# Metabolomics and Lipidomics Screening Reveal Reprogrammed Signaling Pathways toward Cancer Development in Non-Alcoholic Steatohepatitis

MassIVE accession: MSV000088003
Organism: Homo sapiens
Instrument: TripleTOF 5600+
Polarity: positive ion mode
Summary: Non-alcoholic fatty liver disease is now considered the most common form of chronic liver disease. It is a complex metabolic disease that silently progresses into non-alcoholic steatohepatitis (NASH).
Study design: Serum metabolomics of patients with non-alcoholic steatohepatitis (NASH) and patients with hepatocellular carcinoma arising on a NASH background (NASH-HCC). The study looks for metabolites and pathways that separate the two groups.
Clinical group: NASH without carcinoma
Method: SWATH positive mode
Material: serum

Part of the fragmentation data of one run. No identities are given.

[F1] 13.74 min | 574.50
[
217.0177 / 0.11
279.0916 / 0.07
315.0580 / 0.13
357.2790 / 1.00
358.2798 / 0.23
375.2810 / 0.13
376.2940 / 0.07
415.2808 / 0.08
416.2989 / 0.08
454.2926 / 0.10
470.2708 / 0.22
471.2731 / 0.12
500.2442 / 0.07
515.3078 / 0.08
533.3014 / 0.12
551.3113 / 0.25
552.3292 / 0.07
554.3126 / 0.08
557.2758 / 0.15
558.2634 / 0.08
559.2916 / 0.08
561.1634 / 0.07
561.2705 / 0.16
563.3332 / 0.13
564.3362 / 0.07
569.3333 / 0.20
570.3365 / 0.08
572.2109 / 0.18
]

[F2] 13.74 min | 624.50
[
221.0823 / 0.10
281.0507 / 0.09
355.0707 / 0.44
356.0732 / 0.10
383.3261 / 0.11
401.3391 / 0.17
414.3065 / 0.13
415.3211 / 0.35
416.3171 / 0.89
417.3156 / 0.22
431.2554 / 0.12
433.3290 / 0.10
434.3226 / 0.34
435.3320 / 0.09
472.2831 / 0.10
592.3473 / 0.13
606.1877 / 0.10
607.2899 / 1.00
608.2881 / 0.35
609.2953 / 0.25
610.1782 / 0.46
610.3622 / 0.16
611.1808 / 0.30
611.3528 / 0.12
612.1829 / 0.22
613.1853 / 0.10
613.3893 / 0.11
615.4387 / 0.14
]

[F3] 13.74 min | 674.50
[
204.0874 / 0.09
341.0233 / 0.13
366.1466 / 0.10
429.0916 / 0.15
464.2848 / 0.08
489.2867 / 0.10
647.3735 / 0.09
650.3235 / 0.10
651.3472 / 0.78
652.3549 / 0.36
653.3494 / 0.35
654.3550 / 0.11
655.2639 / 0.08
655.3825 / 0.08
656.3878 / 0.14
657.2372 / 0.33
658.3082 / 0.15
659.3151 / 0.23
660.3531 / 0.08
661.3562 / 0.19
662.3609 / 0.09
663.3201 / 0.11
663.4145 / 0.09
665.3290 / 1.00
666.3314 / 0.38
667.2603 / 0.11
667.3262 / 0.09
668.3455 / 0.09
]

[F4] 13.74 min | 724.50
[
86.0951 / 0.33
120.0811 / 0.50
159.0911 / 0.37
197.1322 / 0.31
667.2257 / 0.62
675.3099 / 0.47
701.3786 / 0.59
702.3568 / 0.45
703.3417 / 0.55
704.4001 / 0.33
705.2883 / 0.29
705.3674 / 0.43
706.3810 / 0.52
706.8926 / 0.38
707.3389 / 0.52
707.4113 / 0.54
708.3746 / 0.48
708.8477 / 0.37
710.3535 / 0.47
712.3555 / 0.56
713.3516 / 0.49
714.2803 / 0.31
715.3124 / 0.73
717.3550 / 0.51
719.3862 / 0.39
720.4012 / 0.45
721.3416 / 1.00
722.3711 / 0.47
]

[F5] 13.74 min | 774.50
[
86.0961 / 0.52
120.0813 / 0.98
129.1042 / 0.35
159.0926 / 1.00
184.0748 / 0.44
642.3141 / 0.43
719.3859 / 0.45
752.4322 / 0.35
753.3843 / 0.45
758.2244 / 0.54
758.5722 / 0.63
759.2205 / 0.58
759.5735 / 0.46
761.4012 / 0.39
762.6143 / 0.41
762.8986 / 0.50
763.3967 / 0.53
763.9168 / 0.45
764.2812 / 0.41
765.3504 / 0.51
765.4263 / 0.36
766.4633 / 0.38
768.1467 / 0.64
770.3596 / 0.34
772.4739 / 0.48
]

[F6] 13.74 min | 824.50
[
86.0978 / 0.62
120.0818 / 0.97
129.1039 / 0.63
159.0946 / 1.00
684.3574 / 0.34
704.3931 / 0.36
762.9003 / 0.40
763.4106 / 0.44
773.8990 / 0.34
803.3078 / 0.75
804.4430 / 0.43
805.4911 / 0.46
805.7308 / 0.34
806.1589 / 0.41
807.9664 / 0.40
809.3997 / 0.64
810.5144 / 0.34
811.3609 / 0.52
811.5070 / 0.33
813.2203 / 0.39
814.4388 / 0.38
814.9755 / 0.33
815.4284 / 0.53
816.4465 / 0.40
817.3912 / 0.41
818.4562 / 0.37
819.4462 / 0.42
]

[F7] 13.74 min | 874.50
[
86.0972 / 0.52
120.0816 / 1.00
129.1032 / 0.68
159.0905 / 0.96
416.2109 / 0.63
762.9102 / 0.50
763.4121 / 0.50
783.4169 / 0.53
852.4302 / 0.56
853.4049 / 0.61
854.1767 / 0.52
854.2780 / 0.45
854.3961 / 0.52
855.5717 / 0.45
856.8581 / 0.57
859.4724 / 0.54
859.6034 / 0.56
863.4544 / 0.49
863.9922 / 0.63
871.1429 / 0.48
]

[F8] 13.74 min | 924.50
[
120.0818 / 0.61
366.1405 / 0.48
763.3953 / 0.60
902.6697 / 0.68
905.5349 / 0.48
908.1502 / 0.86
909.1630 / 0.49
909.2754 / 0.53
909.4036 / 0.88
909.5367 / 0.50
909.8234 / 0.54
910.0516 / 0.46
910.2946 / 0.89
910.4695 / 0.52
910.6973 / 0.48
911.4536 / 0.82
911.9037 / 0.87
912.0872 / 0.86
912.2569 / 0.59
912.6804 / 0.56
912.8071 / 0.59
913.2383 / 0.52
913.3159 / 0.49
913.4949 / 1.00
914.0099 / 0.56
914.7953 / 0.56
915.3868 / 0.52
921.4927 / 0.49
]

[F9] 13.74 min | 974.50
[
366.1404 / 0.38
416.2143 / 0.80
657.2344 / 0.29
938.4311 / 0.28
944.4953 / 0.27
958.0353 / 0.27
960.6922 / 0.32
964.5929 / 0.30
967.5720 / 0.30
968.5129 / 0.32
970.4938 / 0.28
970.5988 / 0.46
970.7072 / 0.28
971.7253 / 0.36
971.8800 / 0.38
972.0159 / 1.00
972.1405 / 0.35
972.6572 / 0.31
972.9922 / 0.36
974.4972 / 0.30
]

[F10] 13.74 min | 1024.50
[
366.1409 / 0.56
416.2191 / 0.43
657.2393 / 0.51
1000.6371 / 0.44
1002.1810 / 0.37
1003.4774 / 0.39
1005.0646 / 0.49
1006.1104 / 0.43
1006.6477 / 0.71
1006.7378 / 0.36
1006.8268 / 0.48
1007.1771 / 0.40
1007.5448 / 0.47
1008.1881 / 0.73
1008.3381 / 0.49
1008.4864 / 0.55
1009.0618 / 0.36
1009.5296 / 0.41
1009.6520 / 1.00
1009.9209 / 0.37
1010.8701 / 0.35
1011.0893 / 0.44
1013.3729 / 0.44
1013.9587 / 0.38
1014.3165 / 0.47
1014.6554 / 0.50
1015.1115 / 0.45
1016.0691 / 0.47
]

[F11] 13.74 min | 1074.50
[
204.0888 / 0.51
366.1403 / 0.68
416.2160 / 0.53
657.2441 / 0.52
1044.8870 / 0.41
1051.4016 / 0.58
1053.1245 / 0.41
1055.9176 / 0.51
1056.2527 / 0.63
1056.5693 / 0.86
1057.6307 / 0.42
1061.5596 / 0.38
1062.8564 / 0.62
1063.8960 / 0.51
1065.3267 / 0.42
1065.9558 / 0.45
1067.5490 / 0.42
1067.7781 / 0.39
1068.5649 / 0.40
1069.5873 / 0.87
1069.9330 / 1.00
1070.2590 / 0.73
1070.5941 / 0.59
1070.9409 / 0.39
]

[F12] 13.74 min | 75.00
[
53.0018 / 0.12
53.0375 / 0.06
59.0481 / 1.00
60.0411 / 0.03
60.0575 / 0.02
61.0377 / 0.05
65.0349 / 0.05
69.0287 / 0.02
69.0444 / 0.13
70.0646 / 0.04
72.0435 / 0.02
]

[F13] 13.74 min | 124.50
[
53.0383 / 0.10
55.0548 / 0.21
57.0692 / 0.17
58.0653 / 0.88
59.0501 / 0.58
59.0717 / 0.34
65.0381 / 0.35
66.0414 / 0.18
67.0487 / 0.13
69.0698 / 0.28
70.0683 / 0.11
71.0493 / 0.11
72.0796 / 0.16
73.0659 / 0.31
77.0392 / 0.22
81.0698 / 0.13
84.0455 / 0.09
84.0806 / 0.14
91.0533 / 0.10
93.0607 / 0.31
94.0403 / 0.13
108.0813 / 0.27
109.0101 / 0.19
114.0913 / 0.32
118.0872 / 1.00
121.0271 / 0.44
121.1031 / 0.12
122.0937 / 0.17
]

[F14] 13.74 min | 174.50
[
55.0519 / 0.24
77.0357 / 0.20
81.0672 / 0.28
84.9586 / 0.31
91.0528 / 0.21
105.0676 / 0.35
107.0482 / 0.21
111.0797 / 0.17
115.0537 / 0.19
119.0881 / 0.21
120.0853 / 0.40
121.0257 / 0.22
129.0688 / 0.20
133.0641 / 0.19
135.0412 / 0.40
135.1018 / 0.37
139.0728 / 0.20
146.0642 / 0.17
149.0216 / 1.00
150.1234 / 0.34
151.0947 / 0.17
152.1405 / 0.22
153.1290 / 0.18
156.0870 / 0.30
157.0933 / 0.23
159.0784 / 0.24
163.0399 / 0.20
170.0970 / 0.21
]

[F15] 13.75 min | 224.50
[
55.0537 / 0.30
67.0536 / 0.43
69.0690 / 0.17
79.0543 / 0.12
81.0695 / 0.41
83.0834 / 0.21
91.0533 / 0.10
93.0692 / 0.14
95.0848 / 0.79
97.1005 / 0.14
109.1005 / 0.40
119.0847 / 0.17
123.1134 / 0.11
133.1007 / 0.27
135.1159 / 0.14
137.0950 / 0.08
147.1144 / 0.16
149.0234 / 0.28
149.1318 / 0.12
151.1468 / 0.12
159.0642 / 0.13
175.1463 / 1.00
176.1509 / 0.13
193.1572 / 0.66
205.1591 / 0.20
211.1696 / 0.44
217.0964 / 0.11
220.1815 / 0.08
]

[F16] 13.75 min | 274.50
[
57.0694 / 0.03
121.0293 / 0.04
133.0978 / 0.02
149.0226 / 1.00
150.0260 / 0.10
171.0351 / 0.02
173.0520 / 0.04
201.0465 / 0.55
202.0483 / 0.08
205.0844 / 0.07
250.1721 / 0.04
251.1737 / 0.03
266.1510 / 0.15
267.1450 / 0.04
268.1863 / 0.03
]

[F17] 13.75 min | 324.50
[
111.1180 / 0.05
112.8963 / 0.08
133.1005 / 0.06
135.1186 / 0.05
137.0607 / 0.09
159.1198 / 0.05
163.1312 / 0.05
193.0481 / 0.07
217.0194 / 0.07
233.1855 / 0.05
240.2339 / 1.00
241.2373 / 0.18
265.1959 / 0.07
299.1817 / 0.06
301.0874 / 0.04
305.0944 / 0.05
305.1855 / 0.05
309.2592 / 0.06
311.1973 / 0.07
314.1609 / 0.06
314.3193 / 0.05
317.0544 / 0.07
318.2829 / 0.15
319.1329 / 0.05
319.2766 / 0.06
320.2947 / 0.24
321.1873 / 0.05
321.2959 / 0.06
]

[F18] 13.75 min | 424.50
[
105.0683 / 0.13
121.0646 / 0.10
147.0651 / 0.05
149.0200 / 0.09
158.0790 / 0.06
185.1197 / 0.06
215.1810 / 0.06
223.1315 / 0.07
321.2526 / 0.12
322.2606 / 0.06
323.2722 / 0.07
339.2696 / 0.24
341.0146 / 0.07
341.2839 / 0.08
387.1724 / 0.18
388.1749 / 0.10
405.2851 / 0.06
407.1934 / 0.08
409.1617 / 0.25
410.1677 / 0.09
413.2597 / 0.08
414.1770 / 0.07
414.2998 / 1.00
415.2303 / 0.07
415.3012 / 0.33
416.3127 / 0.27
417.3191 / 0.09
422.2447 / 0.06
]

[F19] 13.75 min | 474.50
[
137.0602 / 0.31
203.0013 / 0.21
205.0866 / 0.23
217.0161 / 0.33
221.0812 / 0.66
223.1364 / 0.31
228.1977 / 1.00
250.1808 / 0.33
281.0512 / 0.23
285.0442 / 0.21
301.0403 / 0.30
315.0525 / 0.21
341.0200 / 0.90
342.0195 / 0.24
369.1243 / 0.26
393.0893 / 0.56
429.0899 / 0.60
430.0928 / 0.22
445.1217 / 0.77
446.1312 / 0.26
449.1505 / 0.25
450.1531 / 0.21
454.3045 / 0.54
455.3040 / 0.28
459.1757 / 0.24
461.2213 / 0.24
470.2780 / 0.30
471.2765 / 0.21
]

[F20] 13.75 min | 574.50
[
202.9994 / 0.08
217.0169 / 0.13
221.0835 / 0.09
285.0429 / 0.08
301.0367 / 0.18
315.0573 / 0.13
339.2744 / 0.13
355.2602 / 0.08
357.2792 / 1.00
358.2839 / 0.27
375.2885 / 0.13
415.2806 / 0.12
454.2885 / 0.09
458.1107 / 0.09
470.2645 / 0.38
471.2702 / 0.07
533.3068 / 0.13
551.3141 / 0.16
552.3213 / 0.09
553.2886 / 0.11
556.3253 / 0.09
557.2809 / 0.07
558.2834 / 0.11
559.3132 / 0.10
567.3021 / 0.09
569.3323 / 0.17
570.3271 / 0.08
572.2141 / 0.09
]

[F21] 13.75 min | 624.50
[
266.9984 / 0.11
355.0698 / 0.38
356.0699 / 0.17
357.0717 / 0.14
383.3351 / 0.14
401.3398 / 0.17
415.3225 / 0.39
416.3172 / 0.98
417.3151 / 0.41
426.2992 / 0.11
433.3344 / 0.15
434.3286 / 0.43
444.3127 / 0.10
592.3503 / 0.14
595.3653 / 0.11
606.1964 / 0.21
607.2834 / 1.00
608.3000 / 0.34
609.2827 / 0.18
609.3627 / 0.10
610.1830 / 0.63
610.3613 / 0.27
611.1821 / 0.39
611.3425 / 0.13
612.1829 / 0.23
613.1763 / 0.10
614.4070 / 0.15
620.3598 / 0.11
]

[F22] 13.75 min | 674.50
[
341.0212 / 0.21
429.0900 / 0.23
453.3351 / 0.12
482.2699 / 0.19
626.1189 / 0.12
639.3823 / 0.14
650.9211 / 0.12
651.2108 / 0.16
651.3452 / 1.00
652.3555 / 0.40
653.2015 / 0.15
653.3403 / 0.23
654.3741 / 0.13
655.3657 / 0.11
656.3834 / 0.22
657.2408 / 0.46
657.3511 / 0.17
658.1895 / 0.12
658.2769 / 0.19
658.3503 / 0.14
660.3231 / 0.20
661.3215 / 0.23
662.3484 / 0.15
665.3301 / 0.97
666.3375 / 0.32
667.3313 / 0.35
670.3192 / 0.14
671.3019 / 0.14
]

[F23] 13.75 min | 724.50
[
120.0829 / 0.49
159.0943 / 0.38
416.2119 / 0.39
513.1570 / 0.36
627.3057 / 0.34
628.3365 / 0.44
649.3309 / 0.30
675.3041 / 0.34
681.3662 / 0.33
683.8641 / 0.31
701.4071 / 0.68
702.3583 / 0.47
703.3413 / 0.62
704.3385 / 0.30
705.3408 / 0.34
706.3823 / 0.52
707.3525 / 0.83
709.2457 / 0.34
710.3412 / 1.00
711.3460 / 0.33
712.3634 / 0.38
713.3070 / 0.47
714.2164 / 0.31
715.2944 / 0.85
717.3754 / 0.54
718.3605 / 0.31
719.4062 / 0.44
721.3649 / 0.55
]

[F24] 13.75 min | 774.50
[
86.0957 / 0.62
120.0821 / 1.00
129.1014 / 0.56
159.0922 / 0.85
184.0737 / 0.47
240.1367 / 0.48
410.2411 / 0.47
576.3117 / 0.47
674.8754 / 0.66
683.8623 / 0.51
753.4019 / 0.46
758.2164 / 0.60
758.4407 / 0.48
758.5833 / 0.60
759.2572 / 0.46
760.2211 / 0.46
760.4183 / 0.54
760.5753 / 0.72
761.2087 / 0.50
761.3763 / 0.62
762.0437 / 0.72
762.9025 / 0.50
763.3994 / 0.58
765.3716 / 0.81
766.3893 / 0.70
769.0559 / 0.54
770.4511 / 0.62
772.4534 / 0.70
]

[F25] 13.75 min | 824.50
[
86.0961 / 0.52
120.0824 / 0.81
129.1034 / 0.65
159.0934 / 1.00
684.3751 / 0.43
704.3867 / 0.36
746.3702 / 0.34
763.4106 / 0.48
803.7688 / 0.36
804.6969 / 0.41
806.4384 / 0.40
806.5775 / 0.38
807.3826 / 0.34
807.5431 / 0.44
809.4190 / 0.40
811.4026 / 0.45
811.5780 / 0.42
812.3878 / 0.48
813.3930 / 0.44
813.7342 / 0.56
814.4510 / 0.70
816.4897 / 0.38
817.2670 / 0.34
817.4545 / 0.50
818.4555 / 0.39
822.4407 / 0.65
]

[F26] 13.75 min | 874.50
[
86.0957 / 0.63
120.0798 / 1.00
129.1012 / 0.67
136.0748 / 0.44
159.0928 / 0.97
416.2165 / 0.61
627.3093 / 0.51
702.3450 / 0.46
816.4299 / 0.55
851.6558 / 0.61
853.8250 / 0.45
854.3119 / 0.51
854.4884 / 0.73
856.4044 / 0.51
856.7393 / 0.77
857.9044 / 0.64
858.0865 / 0.62
864.4922 / 0.60
864.7664 / 0.47
868.9218 / 0.44
869.9412 / 0.49
]

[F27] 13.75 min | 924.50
[
120.0794 / 0.36
129.1004 / 0.27
204.0854 / 0.27
863.9931 / 0.32
906.0514 / 0.30
907.6917 / 0.25
907.8571 / 0.31
908.0137 / 0.27
908.1567 / 0.29
909.3151 / 0.47
909.4716 / 0.38
909.5863 / 0.29
910.0954 / 0.30
910.6814 / 1.00
910.8448 / 0.27
910.9654 / 0.26
911.5175 / 0.26
911.7206 / 0.31
911.9578 / 0.37
912.0408 / 0.25
912.1456 / 0.28
912.8409 / 0.28
913.1611 / 0.35
913.2806 / 0.35
914.8555 / 0.28
916.5275 / 0.26
917.2733 / 0.31
918.0916 / 0.27
]

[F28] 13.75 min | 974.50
[
120.0811 / 0.36
366.1393 / 0.41
416.2159 / 1.00
657.2361 / 0.34
702.3455 / 0.39
943.5836 / 0.35
956.3901 / 0.32
957.4100 / 0.37
960.0383 / 0.38
967.4119 / 0.40
969.8501 / 0.36
970.2901 / 0.37
970.7770 / 0.37
971.8430 / 0.44
971.9937 / 0.72
972.1179 / 0.38
972.3135 / 0.32
972.9598 / 0.41
]

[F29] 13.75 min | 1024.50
[
366.1445 / 0.46
416.2173 / 0.61
657.2312 / 0.54
1003.9700 / 0.39
1004.6368 / 0.33
1005.2601 / 1.00
1006.5243 / 0.39
1006.6500 / 0.46
1006.7581 / 0.55
1007.6329 / 0.35
1007.9806 / 0.33
1008.0963 / 0.67
1008.3126 / 0.51
1008.4266 / 0.39
1008.8223 / 0.33
1009.1704 / 0.42
1009.4001 / 0.49
1009.5015 / 0.58
1009.7142 / 0.74
1011.1815 / 0.52
1011.9628 / 0.33
1012.5939 / 0.46
1012.7402 / 0.33
1013.9614 / 0.34
1014.3572 / 0.36
1015.6703 / 0.34
1017.3729 / 0.54
1018.0178 / 0.38
]

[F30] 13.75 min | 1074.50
[
366.1423 / 0.54
416.2093 / 0.67
657.2305 / 0.63
1052.0964 / 0.38
1055.9193 / 0.44
1056.2444 / 0.80
1056.5770 / 0.68
1056.9236 / 0.52
1057.2761 / 0.39
1058.4717 / 0.37
1061.4115 / 0.37
1061.9775 / 0.38
1063.1210 / 0.40
1063.5203 / 0.39
1063.8864 / 0.41
1065.6437 / 0.46
1068.6410 / 0.44
1069.5787 / 0.69
1069.9314 / 0.73
1070.2615 / 1.00
1070.5906 / 0.46
]

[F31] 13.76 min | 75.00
[
53.0024 / 0.23
53.0344 / 0.05
55.0569 / 0.05
56.0482 / 0.06
56.9624 / 0.04
58.0632 / 0.06
58.8727 / 0.10
59.0488 / 1.00
60.0510 / 0.03
60.0772 / 0.10
61.0270 / 0.04
61.0405 / 0.06
69.0427 / 0.17
72.0777 / 0.03
73.0672 / 0.08
]

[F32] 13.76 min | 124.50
[
55.0548 / 0.08
57.0292 / 0.07
57.0667 / 0.10
58.0646 / 0.48
59.0477 / 0.56
59.0704 / 0.15
60.0470 / 0.12
61.0353 / 0.09
65.0376 / 0.29
67.0490 / 0.09
69.0357 / 0.09
70.0653 / 0.19
72.0813 / 0.21
73.0629 / 0.21
77.0354 / 0.14
79.0511 / 0.09
80.0502 / 0.07
84.0794 / 0.14
91.0491 / 0.08
93.0384 / 0.09
93.0657 / 0.07
104.0675 / 0.12
107.0695 / 0.14
114.0851 / 0.14
118.0851 / 1.00
121.0283 / 0.15
121.0924 / 0.10
122.0957 / 0.10
]

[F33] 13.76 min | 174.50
[
67.0524 / 0.52
69.0695 / 0.26
77.0377 / 0.29
84.9581 / 0.34
91.0531 / 0.42
97.0633 / 0.31
105.0692 / 0.50
107.0473 / 0.26
107.0839 / 0.29
109.0644 / 0.30
112.8954 / 0.56
121.0288 / 0.36
128.0627 / 0.37
133.0668 / 0.32
133.0981 / 0.35
135.0427 / 0.83
135.1014 / 0.70
141.9615 / 0.35
142.9939 / 0.36
143.0749 / 0.27
149.0219 / 1.00
158.1524 / 0.32
162.1131 / 0.50
163.0422 / 0.42
163.0735 / 0.25
170.0952 / 0.65
171.1495 / 0.31
172.1010 / 0.52
]

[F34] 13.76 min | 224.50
[
55.0540 / 0.35
67.0539 / 0.48
69.0702 / 0.19
81.0699 / 0.43
83.0853 / 0.23
91.0537 / 0.13
93.0697 / 0.19
95.0855 / 0.90
97.1023 / 0.15
105.0701 / 0.12
109.1013 / 0.50
119.0848 / 0.23
121.1012 / 0.13
123.1181 / 0.14
129.0718 / 0.12
133.0987 / 0.36
137.0960 / 0.14
147.1155 / 0.20
149.0226 / 0.35
149.1310 / 0.13
151.1469 / 0.19
175.1483 / 1.00
176.1502 / 0.17
193.1583 / 0.69
194.1596 / 0.14
205.1566 / 0.34
210.1874 / 0.12
211.1675 / 0.50
]

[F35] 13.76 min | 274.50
[
57.0700 / 0.03
121.0278 / 0.04
149.0244 / 1.00
150.0273 / 0.08
171.0377 / 0.03
173.0498 / 0.05
201.0470 / 0.51
202.0505 / 0.08
205.0881 / 0.08
228.1979 / 0.02
250.1796 / 0.08
251.1996 / 0.02
256.3041 / 0.03
266.1551 / 0.16
268.1560 / 0.03
268.1866 / 0.03
270.2792 / 0.03
]

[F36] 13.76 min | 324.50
[
91.0544 / 0.06
112.8942 / 0.07
137.0604 / 0.10
141.0834 / 0.07
183.1738 / 0.06
197.9278 / 0.09
202.9998 / 0.09
209.1369 / 0.06
217.0175 / 0.07
240.2302 / 1.00
241.2342 / 0.17
242.2382 / 0.06
243.1037 / 0.06
255.1699 / 0.08
269.1219 / 0.07
277.2139 / 0.06
291.1722 / 0.06
295.2250 / 0.07
307.2512 / 0.06
309.2162 / 0.06
311.1600 / 0.10
313.1770 / 0.07
314.2731 / 0.06
316.2198 / 0.07
318.2769 / 0.14
320.2922 / 0.25
321.1307 / 0.08
321.3010 / 0.12
]

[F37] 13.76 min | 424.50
[
105.0703 / 0.17
121.0653 / 0.12
147.0675 / 0.06
149.0215 / 0.07
161.1322 / 0.06
201.1588 / 0.06
207.0299 / 0.09
215.1779 / 0.06
295.1018 / 0.07
321.2559 / 0.13
323.2706 / 0.08
339.2719 / 0.14
340.2740 / 0.06
341.0140 / 0.06
341.2801 / 0.06
387.1789 / 0.22
388.1839 / 0.09
393.0831 / 0.07
401.1255 / 0.07
401.3398 / 0.06
409.1618 / 0.45
410.1671 / 0.11
411.2421 / 0.09
414.3014 / 1.00
415.3097 / 0.39
416.2057 / 0.10
416.3112 / 0.40
421.2420 / 0.06
]

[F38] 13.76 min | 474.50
[
147.0627 / 0.34
205.0875 / 0.23
207.0311 / 0.30
217.0160 / 0.38
221.0827 / 0.78
223.1307 / 0.35
228.1914 / 0.62
235.0945 / 0.23
281.0534 / 0.23
301.0401 / 0.25
315.0493 / 0.23
337.0276 / 0.25
341.0143 / 1.00
342.0090 / 0.27
369.1209 / 0.38
393.0855 / 0.56
429.0860 / 0.42
431.0875 / 0.22
445.1180 / 0.75
446.1260 / 0.30
449.1429 / 0.40
454.2864 / 0.67
460.1700 / 0.22
461.2194 / 0.26
462.1833 / 0.25
463.2816 / 0.26
470.2622 / 0.52
471.2602 / 0.38
]

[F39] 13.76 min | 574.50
[
217.0176 / 0.17
315.0568 / 0.10
339.2722 / 0.09
357.2796 / 1.00
358.2826 / 0.23
375.2897 / 0.13
381.2548 / 0.09
415.2825 / 0.09
416.3115 / 0.13
454.2980 / 0.17
470.2658 / 0.28
471.2766 / 0.11
533.3184 / 0.20
551.3166 / 0.12
552.2482 / 0.12
553.2474 / 0.09
557.2665 / 0.24
558.2832 / 0.08
559.2834 / 0.24
562.3474 / 0.10
563.3020 / 0.11
564.2829 / 0.10
568.2585 / 0.15
569.2721 / 0.12
569.3295 / 0.27
570.3016 / 0.09
571.3246 / 0.08
572.2099 / 0.11
]

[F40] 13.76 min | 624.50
[
221.0848 / 0.11
281.0499 / 0.10
355.0698 / 0.45
383.3323 / 0.12
401.3421 / 0.11
415.3140 / 0.38
416.3206 / 0.88
417.3213 / 0.31
426.3015 / 0.15
431.2613 / 0.10
434.3290 / 0.29
435.3313 / 0.17
444.3145 / 0.13
472.2880 / 0.11
593.3489 / 0.10
606.1915 / 0.29
607.2913 / 1.00
608.2903 / 0.34
609.2875 / 0.16
610.1848 / 0.65
610.3557 / 0.18
611.1863 / 0.45
611.3482 / 0.15
612.1809 / 0.33
612.3634 / 0.11
613.1886 / 0.13
613.2966 / 0.11
620.3484 / 0.15
]

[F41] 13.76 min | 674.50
[
341.0197 / 0.17
355.0679 / 0.14
366.1399 / 0.13
429.0848 / 0.25
464.2951 / 0.25
465.2955 / 0.12
626.1230 / 0.19
650.9039 / 0.17
651.1088 / 0.15
651.3461 / 1.00
652.3549 / 0.24
653.3269 / 0.32
656.3779 / 0.17
657.2327 / 0.48
657.4092 / 0.11
658.2413 / 0.18
658.2836 / 0.35
659.2885 / 0.37
660.3089 / 0.22
661.3149 / 0.18
662.3612 / 0.14
663.4305 / 0.12
665.3326 / 0.90
666.3320 / 0.34
667.3344 / 0.28
669.4584 / 0.23
670.2992 / 0.19
671.3272 / 0.18
]

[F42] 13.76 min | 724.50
[
86.0989 / 0.28
120.0808 / 0.38
130.0559 / 0.33
159.0904 / 0.33
535.2893 / 0.42
648.9214 / 0.30
701.3788 / 0.62
702.1024 / 0.51
702.3389 / 0.48
703.2130 / 0.31
703.3573 / 0.66
704.3609 / 0.38
705.1503 / 0.28
705.3118 / 0.85
706.1690 / 0.28
707.3403 / 0.38
708.2045 / 0.48
709.3836 / 0.34
710.3155 / 0.45
711.3788 / 0.27
712.3550 / 0.55
713.3757 / 0.64
714.3401 / 0.30
715.3039 / 1.00
721.2617 / 0.34
721.3431 / 0.63
722.3544 / 0.51
722.8600 / 0.26
]

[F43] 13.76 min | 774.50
[
86.0966 / 0.55
120.0819 / 1.00
130.0613 / 0.40
159.0946 / 0.75
184.0719 / 0.40
230.1056 / 0.41
661.3539 / 0.40
684.3745 / 0.39
753.3608 / 0.46
757.3787 / 0.48
758.5806 / 0.99
759.2178 / 0.45
760.0126 / 0.38
760.2064 / 0.43
760.5992 / 0.54
761.9225 / 0.62
762.4266 / 0.38
762.9000 / 0.48
763.4169 / 0.99
763.9129 / 0.43
765.2624 / 0.38
765.3649 / 0.42
765.4338 / 0.43
768.4925 / 0.45
770.8100 / 0.43
771.3881 / 0.75
772.5015 / 0.38
]

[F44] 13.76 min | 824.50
[
86.0970 / 0.51
120.0815 / 1.00
129.1025 / 0.62
136.0767 / 0.49
159.0937 / 0.83
217.0835 / 0.48
416.2129 / 0.63
627.3293 / 0.37
684.3644 / 0.40
762.8971 / 0.43
796.4319 / 0.49
804.2909 / 0.43
805.4233 / 0.58
807.4404 / 0.37
808.8895 / 0.35
809.4039 / 0.77
809.6098 / 0.57
809.7970 / 0.51
810.3566 / 0.37
813.1215 / 0.39
813.5392 / 0.37
814.4502 / 0.53
815.2042 / 0.35
815.3405 / 0.38
816.4991 / 0.38
820.4368 / 0.38
821.4151 / 0.55
821.6385 / 0.35
]

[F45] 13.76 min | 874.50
[
86.0948 / 0.55
120.0797 / 0.89
129.1009 / 0.70
159.0917 / 0.75
416.2125 / 0.73
702.3394 / 0.69
851.3392 / 0.55
852.7907 / 0.57
853.0373 / 0.97
854.2887 / 0.55
854.6062 / 0.52
855.4465 / 1.00
855.6501 / 0.69
856.9055 / 0.76
859.1392 / 0.52
859.4734 / 0.63
860.4753 / 0.55
863.9861 / 0.57
866.4565 / 0.52
872.9667 / 0.58
]

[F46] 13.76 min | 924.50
[
120.0814 / 0.40
129.1038 / 0.37
863.9799 / 0.42
901.4284 / 0.45
905.3372 / 0.30
905.7826 / 0.36
906.3275 / 0.36
907.7979 / 0.32
908.0432 / 0.47
908.9116 / 0.46
909.2957 / 0.36
909.4481 / 0.51
909.5480 / 0.35
910.5697 / 0.31
910.7075 / 0.30
910.8229 / 1.00
911.9494 / 0.31
912.0767 / 0.44
912.3682 / 0.36
913.3817 / 0.76
913.5211 / 0.36
914.5224 / 0.68
915.4412 / 0.31
915.7736 / 0.38
916.1200 / 0.31
917.5372 / 0.30
919.1183 / 0.34
921.7712 / 0.30
]

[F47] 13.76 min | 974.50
[
120.0825 / 0.41
248.1272 / 0.49
366.1418 / 0.42
416.2139 / 1.00
657.2317 / 0.50
702.3382 / 0.68
951.0654 / 0.39
956.5381 / 0.37
957.4938 / 0.40
962.7021 / 0.47
963.9910 / 0.38
969.9973 / 0.47
970.5618 / 0.40
970.7079 / 0.53
971.4038 / 0.55
971.8423 / 0.48
971.9520 / 0.59
972.1012 / 0.85
972.2714 / 0.64
]

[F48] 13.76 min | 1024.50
[
366.1401 / 0.75
416.2159 / 0.78
657.2427 / 0.92
702.3420 / 0.54
1001.1964 / 0.54
1005.1923 / 0.47
1006.2847 / 0.46
1006.5859 / 0.47
1006.7091 / 0.93
1006.8216 / 0.64
1007.0681 / 0.47
1007.3184 / 0.70
1007.5486 / 0.59
1007.7300 / 0.82
1007.9026 / 0.50
1008.1138 / 0.75
1008.2742 / 0.51
1008.3677 / 0.53
1008.5134 / 0.62
1008.9974 / 0.69
1009.6417 / 1.00
1010.2614 / 0.47
1011.0499 / 0.50
1012.6799 / 0.43
1014.0555 / 0.44
1014.1667 / 0.44
1014.8083 / 0.47
1016.6950 / 0.50
]

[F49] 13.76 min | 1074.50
[
204.0830 / 0.40
366.1401 / 0.64
416.2136 / 0.58
657.2456 / 0.61
1051.5437 / 0.42
1052.5660 / 0.49
1055.8876 / 0.69
1056.2476 / 0.73
1056.5702 / 0.65
1057.5807 / 0.48
1058.7156 / 0.51
1062.0956 / 0.49
1062.8354 / 0.42
1069.2422 / 0.41
1069.5778 / 0.81
1069.9216 / 1.00
1070.2574 / 0.87
1070.5920 / 0.62
1070.9094 / 0.57
]

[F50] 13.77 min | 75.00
[
50.0144 / 0.04
53.0016 / 0.11
53.0390 / 0.05
55.0543 / 0.05
56.0503 / 0.06
58.0623 / 0.11
59.0500 / 1.00
60.0474 / 0.09
60.0805 / 0.03
61.0295 / 0.04
61.0355 / 0.10
65.0360 / 0.04
69.0434 / 0.11
72.0821 / 0.04
]

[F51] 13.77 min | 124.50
[
55.0525 / 0.05
57.0690 / 0.05
58.0290 / 0.09
58.0650 / 0.38
59.0481 / 0.36
59.0715 / 0.20
65.0379 / 0.21
68.9771 / 0.05
72.0794 / 0.10
73.0653 / 0.12
77.0392 / 0.14
79.0515 / 0.10
84.9577 / 0.07
91.0543 / 0.12
93.0367 / 0.13
103.0490 / 0.07
105.0422 / 0.07
106.0690 / 0.06
108.0714 / 0.05
109.0104 / 0.13
109.0764 / 0.06
114.0896 / 0.08
118.0854 / 1.00
119.0855 / 0.06
120.0754 / 0.05
121.0285 / 0.15
121.0891 / 0.11
122.0937 / 0.11
]
